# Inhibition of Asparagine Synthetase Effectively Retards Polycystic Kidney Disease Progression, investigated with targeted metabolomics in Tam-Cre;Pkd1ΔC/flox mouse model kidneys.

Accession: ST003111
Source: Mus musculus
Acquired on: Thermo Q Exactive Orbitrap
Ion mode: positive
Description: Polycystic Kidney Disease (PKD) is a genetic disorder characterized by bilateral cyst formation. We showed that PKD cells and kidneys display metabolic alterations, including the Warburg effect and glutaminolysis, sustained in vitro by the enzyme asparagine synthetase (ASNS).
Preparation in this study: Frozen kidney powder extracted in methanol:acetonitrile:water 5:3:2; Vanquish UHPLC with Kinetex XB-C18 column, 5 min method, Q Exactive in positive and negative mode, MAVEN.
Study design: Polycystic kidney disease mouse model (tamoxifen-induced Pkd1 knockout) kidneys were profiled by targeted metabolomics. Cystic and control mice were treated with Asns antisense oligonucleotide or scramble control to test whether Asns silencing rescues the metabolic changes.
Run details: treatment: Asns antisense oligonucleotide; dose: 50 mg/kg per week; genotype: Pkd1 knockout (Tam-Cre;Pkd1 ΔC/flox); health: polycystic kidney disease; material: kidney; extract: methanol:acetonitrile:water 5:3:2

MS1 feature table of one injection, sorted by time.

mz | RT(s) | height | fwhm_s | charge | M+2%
586.453 | 151 | 1.7e5 | 2 | - | -
659.476 | 151 | 1.3e5 | 1 | - | -
688.421 | 151 | 8.0e4 | 1 | - | -
806.531 | 151 | 6.8e4 | 10 | - | -
486.342 | 151 | 5.8e4 | 1 | - | -
97.076 | 151 | 9.5e5 | 2 | - | -
463.303 | 151 | 3.1e5 | 2 | 1 | -
595.421 | 151 | 1.8e5 | 1 | 2 | -
352.231 | 151 | 1.6e5 | 2 | - | -
817.560 | 151 | 1.1e5 | 14 | 2 | -
795.069 | 151 | 6.2e4 | 31 | - | -
190.135 | 151 | 3.5e5 | 1 | 1 | -
458.348 | 151 | 2.9e5 | 2 | 1 | -
542.426 | 151 | 1.7e5 | 1 | 1 | -
100.063 | 151 | 1.6e5 | 3 | - | -
414.321 | 151 | 1.4e5 | 2 | 1 | -
573.408 | 151 | 1.3e5 | 1 | - | -
163.112 | 151 | 6.5e4 | 1 | - | -
575.886 | 151 | 6.3e4 | 1 | - | -
819.068 | 151 | 6.0e4 | 20 | - | -
112.063 | 151 | 5.8e4 | 4 | - | -
547.382 | 151 | 5.5e4 | 2 | - | -
419.277 | 151 | 1.9e5 | 2 | 1 | -
503.356 | 151 | 7.9e4 | 2 | - | -
375.250 | 151 | 6.7e4 | 2 | - | -
498.400 | 152 | 1.9e5 | 2 | - | -
551.395 | 152 | 1.4e5 | 2 | 2 | -
553.873 | 152 | 9.3e4 | 1 | - | -
370.295 | 152 | 5.8e4 | 2 | - | -
459.329 | 152 | 1.1e5 | 1 | - | -
454.374 | 152 | 1.9e5 | 1 | - | -
531.860 | 152 | 1.2e5 | 2 | - | -
309.326 | 152 | 5.9e4 | 7 | - | -
529.382 | 153 | 1.7e5 | 1 | 2 | -
410.348 | 153 | 1.4e5 | 2 | 1 | -
415.303 | 153 | 1.4e5 | 2 | - | -
214.217 | 153 | 7.6e4 | 1 | - | -
507.369 | 153 | 3.0e5 | 1 | 2 | -
509.847 | 153 | 1.5e5 | 2 | 2 | -
794.062 | 153 | 7.2e4 | 8 | - | -
